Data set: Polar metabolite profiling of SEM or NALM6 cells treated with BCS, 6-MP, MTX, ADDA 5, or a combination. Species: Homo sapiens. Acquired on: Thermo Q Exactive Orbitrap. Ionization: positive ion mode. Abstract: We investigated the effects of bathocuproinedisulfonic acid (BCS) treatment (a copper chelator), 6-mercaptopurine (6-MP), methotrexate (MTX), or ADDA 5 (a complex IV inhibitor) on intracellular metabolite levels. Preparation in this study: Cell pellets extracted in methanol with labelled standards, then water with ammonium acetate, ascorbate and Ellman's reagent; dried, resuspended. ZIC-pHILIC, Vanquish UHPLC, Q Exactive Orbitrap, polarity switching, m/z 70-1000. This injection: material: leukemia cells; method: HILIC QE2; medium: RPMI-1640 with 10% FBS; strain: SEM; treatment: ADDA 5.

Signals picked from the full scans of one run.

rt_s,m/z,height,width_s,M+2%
1096,310.877,2.2e5,11,-
1098,376.848,1.9e5,9,-
1098,358.879,1.9e5,9,-
1098,464.844,1.6e5,9,-
1098,398.872,1.5e5,9,-
1098,416.840,1.3e5,9,-
1104,146.165,1.6e6,130,-
1104,130.957,3.7e5,6,-
1104,191.164,1.4e5,369,-
1104,163.112,1.3e5,480,-
1106,234.077,1.7e5,16,-
1107,149.023,1.2e6,169,-
1110,180.964,1.6e5,23,-
1110,433.330,1.3e5,23,-
1111,84.963,4.0e5,10,-
1111,203.223,1.4e5,49,-
1111,400.836,1.4e5,9,-
1113,128.993,6.0e5,4,-
1113,128.916,5.9e5,9,-
1113,170.096,2.1e5,495,-
1113,420.318,1.4e5,16,-
1113,266.172,1.3e5,13,-
1113,77.642,1.3e5,6,-
1113,89.107,1.3e5,15,-
1114,292.876,9.2e5,32,-
1116,332.868,8.2e5,26,-
1116,334.865,2.1e5,12,-
1116,425.286,2.0e5,35,-
1117,128.946,1.3e6,22,-
1117,659.776,7.3e5,23,-
1117,128.941,5.9e5,35,-
1117,907.776,4.8e5,22,-
1117,897.755,4.7e5,25,-
1117,783.775,2.9e5,23,-
1117,186.912,1.9e5,35,-
1117,72.081,1.8e5,169,-
1119,634.818,1.2e6,23,-
1119,811.801,1.1e6,20,-
1119,435.855,1.0e6,23,-
1119,234.929,9.3e5,22,-
1119,656.800,8.9e5,22,-
1119,593.806,7.6e5,23,-
1119,398.840,7.0e5,29,-
1119,425.867,6.9e5,26,-
1119,758.817,4.6e5,16,-
1119,689.772,4.6e5,23,-
1119,793.765,4.6e5,16,-
1119,842.799,3.9e5,19,-
1119,700.766,3.5e5,25,-
1119,804.725,3.4e5,23,-
1119,923.683,3.2e5,19,-
1119,739.312,3.2e5,22,-
1119,792.292,3.0e5,29,-
1119,646.310,2.9e5,13,-
1119,248.931,2.8e5,32,-
1119,795.736,2.5e5,16,-
1119,226.904,2.4e5,35,-
1119,624.329,2.4e5,13,-
1119,728.319,2.4e5,29,-
1119,854.292,2.2e5,17,-
1119,315.905,1.8e5,26,-
1119,77.640,1.6e5,22,-
1119,84.970,1.5e5,7,-
1120,499.827,1.5e6,25,-
1120,685.827,1.2e6,23,-
1120,128.914,1.1e6,25,-
1120,687.800,1.0e6,23,-
1120,895.783,8.6e5,16,-
1120,128.963,7.5e5,14,-
1120,340.864,6.9e5,26,-
1120,740.783,6.3e5,17,-
1120,84.963,5.5e5,13,-
1120,970.746,5.0e5,17,-
1120,274.890,4.8e5,25,-
1120,380.848,4.6e5,26,-
1120,504.804,3.6e5,22,-
1120,593.329,3.5e5,19,-
1120,655.329,3.1e5,17,-
1120,358.917,3.1e5,35,-
1120,294.873,3.0e5,29,-
1120,340.854,2.9e5,25,-
1120,235.012,2.4e5,28,-
1120,688.302,2.1e5,9,-
1120,79.647,1.6e5,23,-
1120,147.168,1.4e5,58,-
1120,72.757,1.4e5,23,-
1122,742.755,1.7e6,23,-
1122,727.819,1.3e6,17,-
1122,780.800,1.3e6,14,-
1122,550.838,1.2e6,22,-
1122,612.836,1.2e6,23,-
1122,158.165,1.2e6,86,-
1122,791.792,1.2e6,16,-
1122,718.801,1.1e6,13,-
1122,954.683,9.0e5,23,-
1122,128.991,8.9e5,25,-
1122,610.864,8.8e5,26,-
1122,848.718,8.4e5,29,-
1122,601.847,7.4e5,20,-
1122,128.945,7.2e5,29,-
1122,340.860,7.0e5,29,-
1122,413.265,6.0e5,20,-
1122,497.855,5.7e5,22,-
1122,466.855,5.6e5,26,-
1122,731.751,5.4e5,16,-
1122,937.774,5.2e5,19,-
1122,877.746,4.9e5,13,-
1122,73.196,4.1e5,22,-
1122,170.950,3.8e5,28,-
1122,193.131,3.4e5,23,-
1122,666.321,3.2e5,10,-
1122,781.302,2.7e5,20,-
1122,582.339,2.6e5,23,-
1122,462.877,2.6e5,30,-
1122,104.008,2.1e5,28,-
1122,316.906,1.9e5,13,-
1122,77.642,1.9e5,12,-
1122,590.855,1.8e5,22,-
1122,80.085,1.5e5,16,-
1123,212.936,1.6e6,30,-
1123,623.827,1.6e6,20,-
1123,581.837,1.5e6,26,-
1123,519.838,1.4e6,20,-
1123,696.818,1.4e6,20,-
1123,707.810,1.4e6,19,-
1123,603.819,1.3e6,20,-
1123,594.802,1.1e6,19,-
1123,583.810,1.0e6,20,-
1123,729.792,1.0e6,20,-
1123,769.809,9.2e5,22,-
1123,694.846,9.2e5,26,-
1123,855.763,8.2e5,16,-
1123,678.768,8.2e5,14,-
1123,709.782,8.1e5,12,-
1123,886.763,7.6e5,19,-
1123,778.827,7.5e5,23,-
1123,888.738,6.7e5,12,-
1123,959.755,6.5e5,20,-
1123,976.664,6.1e5,16,-
1123,711.754,6.1e5,25,-
1123,674.836,6.0e5,19,-
1123,817.719,5.9e5,14,-
1123,835.755,4.3e5,19,-
1123,815.746,4.1e5,17,-
1123,169.980,4.0e5,35,-
1123,697.320,3.9e5,14,-
1123,447.347,3.9e5,22,-
1123,426.868,3.5e5,23,-
1123,615.311,3.5e5,13,-
1123,908.745,3.4e5,14,-
1123,213.146,3.3e5,26,-
1123,961.727,3.2e5,22,-
1123,553.312,3.0e5,16,-
1123,677.310,2.9e5,22,-
1123,647.782,2.5e5,9,-
1123,846.743,2.5e5,13,-
1123,315.936,2.4e5,22,-
1123,876.274,2.4e5,16,-
1123,209.972,1.8e5,16,-
1123,82.089,1.7e5,17,-
1124,665.819,1.6e6,20,-
1124,561.828,1.5e6,20,-
1124,870.701,1.1e6,23,-
1124,864.782,1.0e6,19,-
1124,645.809,8.9e5,19,-
1124,917.766,8.8e5,22,-
1124,667.792,8.8e5,14,-
1124,625.786,8.7e5,19,-
1124,866.758,8.6e5,22,-
1124,932.702,8.4e5,20,-
1124,749.800,8.3e5,25,-
1124,802.782,8.1e5,25,-
1124,948.763,7.1e5,17,-
1124,771.782,6.8e5,20,-
1124,813.774,6.0e5,20,-
1124,84.963,5.6e5,16,-
1124,939.747,4.9e5,20,-
1124,686.329,4.8e5,13,-
1124,438.832,4.0e5,29,-
1124,890.699,3.2e5,23,-
1124,981.737,3.1e5,14,-
1124,834.284,3.1e5,19,-
1124,926.782,3.0e5,7,-
1124,761.292,2.8e5,17,-
1124,865.284,2.7e5,14,-
1124,907.274,2.7e5,12,-
1124,822.740,2.2e5,23,-
1124,845.274,2.2e5,19,-
1124,70.315,2.0e5,16,-
1124,70.753,1.5e5,28,-
1124,86.974,1.4e5,14,-
1126,950.737,1.2e6,20,-
1126,875.773,9.4e5,17,-
1126,643.837,9.3e5,25,-
1126,413.859,7.9e5,19,-
1126,853.791,7.1e5,20,-
1126,403.885,7.1e5,25,-
1126,593.831,6.4e5,23,-
1126,509.850,6.0e5,23,-
1126,169.949,5.8e5,33,-
1126,784.733,5.5e5,26,-
1126,393.863,4.8e5,7,-
1126,635.319,4.3e5,16,-
1126,526.831,4.1e5,25,-
1126,862.809,4.0e5,20,-
1126,320.904,3.5e5,22,-
1126,946.791,3.5e5,25,-
1126,250.948,3.4e5,17,-
1126,572.850,3.4e5,25,-
1126,562.329,3.2e5,17,-
1126,70.754,3.0e5,23,-
1126,446.813,3.0e5,23,-
1126,812.302,2.9e5,7,-
1126,679.270,2.6e5,16,-
1126,72.758,2.6e5,19,-
1126,85.219,2.2e5,25,-
1126,316.188,2.1e5,25,-
1126,943.679,2.0e5,10,-
1126,688.802,2.0e5,10,-
1126,234.076,2.0e5,19,-
1126,408.869,1.9e5,26,-
1126,400.837,1.6e5,19,-
1127,466.841,1.7e6,20,-
1127,605.791,1.5e6,20,-
1127,539.847,1.1e6,20,-
1127,833.783,9.5e5,22,-
1127,128.961,8.9e5,33,-
1127,528.855,6.5e5,9,-
1127,572.805,6.4e5,20,-
1127,157.083,6.2e5,32,-
1127,979.764,5.2e5,20,-
1127,837.718,4.9e5,19,-
1127,128.965,4.9e5,26,-
1127,751.772,4.8e5,20,-
1127,274.935,4.5e5,33,-
1127,559.855,4.4e5,12,-
1127,660.777,4.2e5,20,-
1127,404.886,4.2e5,19,-
1127,824.764,3.9e5,19,-
1127,739.812,3.8e5,25,-
1127,889.744,3.5e5,25,-
1127,801.813,3.1e5,10,-
1127,606.292,3.0e5,9,-
1127,898.257,2.9e5,17,-
1127,75.200,2.9e5,19,-
1127,302.904,2.9e5,22,-
1127,634.846,2.8e5,23,-
1127,969.776,2.7e5,23,-
1127,500.329,2.6e5,17,-
1127,334.865,2.3e5,19,-
1127,159.113,2.3e5,75,-
1127,613.338,2.2e5,20,-
1127,317.915,2.2e5,16,-
1127,73.195,2.1e5,25,-
1127,544.797,2.1e5,22,-
1127,718.830,1.8e5,16,-
1127,95.217,1.5e5,23,-
1129,488.841,1.2e6,23,-
1129,316.920,7.0e5,16,-
1129,398.884,6.9e5,26,-
1129,477.846,6.7e5,23,-
1129,910.722,6.6e5,19,-
1129,356.912,5.8e5,20,-
1129,422.884,3.9e5,23,-
1129,678.813,3.3e5,30,-
1129,762.763,3.3e5,22,-
1129,311.218,3.0e5,32,-
1129,708.310,2.6e5,19,-
1130,119.086,5.0e5,306,-
1130,602.347,2.8e5,12,-
1130,112.112,2.7e5,51,-
1130,666.320,2.1e5,10,-
1130,542.321,2.0e5,16,-
1132,625.802,6.7e5,6,-
1133,128.916,5.8e5,12,-
1133,519.822,2.3e5,10,-
1133,234.824,1.7e5,10,-
1135,128.968,5.6e5,30,-
1135,136.062,1.9e5,68,-
1135,414.005,1.9e5,70,-
1135,226.936,1.8e5,23,-
1136,186.944,2.6e5,25,-
1136,358.880,2.0e5,10,-
1136,163.133,1.6e5,68,-
1136,191.164,1.5e5,65,-
1136,147.169,1.4e5,68,-
1136,398.872,1.4e5,10,-
1137,74.096,1.1e6,13,-
1137,128.992,7.0e5,19,-
1137,128.971,4.0e5,19,-
1137,140.971,1.9e5,22,-
1137,88.021,1.8e5,10,-
1137,128.973,1.8e5,9,-
1137,286.928,1.6e5,6,-
1139,131.085,5.4e5,75,-
1139,172.152,3.2e5,65,-
1139,203.223,1.5e5,64,-
1139,115.123,1.4e5,68,-
1139,266.172,1.3e5,13,-
1140,135.080,5.3e5,340,-
1140,79.021,1.9e5,72,-
1140,72.081,1.8e5,72,-
1140,150.027,1.7e5,65,-
1140,237.164,1.5e5,62,-
1140,943.682,1.4e5,9,-
1142,84.963,2.4e5,7,-
1142,170.096,1.8e5,71,-
1142,164.920,1.7e5,19,-
1142,163.112,1.6e5,68,-
1142,784.736,1.6e5,12,-
1145,179.064,1.9e5,67,-
1146,214.090,1.4e5,68,-
1149,174.128,2.6e5,80,-
1151,420.331,1.6e5,68,-
1152,674.746,2.3e5,9,-
1152,608.776,2.3e5,9,-
1152,440.838,1.9e5,11,-
1152,692.783,1.4e5,9,-
1154,356.855,1.5e6,12,7
1154,396.847,1.1e6,11,-
1154,462.819,7.7e5,11,-
1154,568.783,4.8e5,11,-
1154,502.812,4.5e5,11,-
1154,224.912,1.9e5,12,-
1154,630.783,1.8e5,11,-
1154,158.154,1.7e5,70,-
1154,608.802,1.6e5,9,-
1154,524.820,1.4e5,11,-
1154,586.820,1.3e5,12,-
1155,184.920,1.2e6,14,-
1155,584.757,2.8e5,9,-
1155,518.786,2.8e5,8,-
1155,334.873,2.3e5,12,-
1155,418.856,2.1e5,12,-
1155,690.721,1.6e5,8,-
1155,624.749,1.4e5,8,-
1155,646.757,1.4e5,8,-
1155,144.921,1.3e5,14,-
1157,162.899,9.8e5,6,-
1157,412.822,6.8e5,11,-
1157,478.793,5.8e5,9,-
1158,306.857,1.6e6,11,-
1158,372.829,9.4e5,11,-
1158,494.768,4.0e5,9,-
1158,534.760,2.2e5,9,-
1158,600.732,2.1e5,9,-
1158,308.856,1.8e5,12,-
1158,616.705,1.7e5,9,-
1158,350.847,1.5e5,11,-
1160,388.803,7.5e5,12,-
1160,428.796,5.0e5,11,-
1160,129.139,5.0e5,243,-
1160,550.734,1.7e5,9,-
1160,202.892,1.3e5,20,-
1161,178.873,1.0e6,6,-
1161,510.742,3.5e5,11,-
1161,390.801,1.4e5,14,-
1163,78.956,1.5e6,26,-
1163,322.831,1.1e6,17,-
1163,74.096,1.1e6,56,-
1163,200.894,8.5e5,18,-
1163,444.770,3.5e5,15,-
1163,324.829,2.4e5,15,-
1163,279.158,1.8e5,74,-
1163,80.954,1.5e5,23,-
1163,366.821,1.4e5,17,-
1164,404.777,5.4e5,18,-
1164,526.716,2.5e5,17,-
1164,504.735,1.3e5,40,-
1166,460.744,2.9e5,40,-
1166,406.775,1.6e5,18,-
1166,260.857,1.5e5,28,-
1167,420.751,4.5e5,35,-
1167,422.749,1.8e5,34,-
1169,338.805,9.5e5,37,27
1169,542.690,2.2e5,37,-
1169,382.795,2.0e5,35,-
1169,218.866,1.7e5,23,-
1169,160.896,1.3e5,18,-
1170,180.871,2.3e5,24,-
1170,161.905,2.1e5,24,-
1170,332.162,1.6e5,41,-
1170,160.894,1.4e5,24,-
1170,306.263,1.3e5,68,-
1172,216.868,7.0e5,28,-
1172,482.751,1.3e5,35,-
1174,298.813,1.7e6,31,30
1174,135.102,7.6e5,96,-
1174,96.928,6.8e5,24,-
1174,436.725,3.3e5,28,-
1174,316.785,2.8e5,23,-
1174,276.831,1.6e5,23,-
1174,372.752,1.4e5,20,-
1174,438.723,1.3e5,29,-
1175,314.787,7.5e5,23,-
1175,354.779,7.0e5,28,-
1175,232.842,2.5e5,21,-
1175,356.778,2.3e5,29,-
1175,398.769,1.9e5,28,-
1175,250.051,1.8e5,48,-
1175,560.725,1.4e5,25,-
1177,558.663,1.8e5,29,-
1178,370.753,3.0e5,23,-
1178,492.691,1.4e5,23,-
1181,476.718,2.3e5,32,-
1181,277.199,1.3e5,61,-
1190,171.113,2.5e5,65,-
1195,276.195,6.6e5,64,-
1195,226.180,2.5e5,67,-
1197,510.742,1.6e5,11,-
1198,123.040,3.1e5,52,16
1198,143.040,1.5e5,28,-
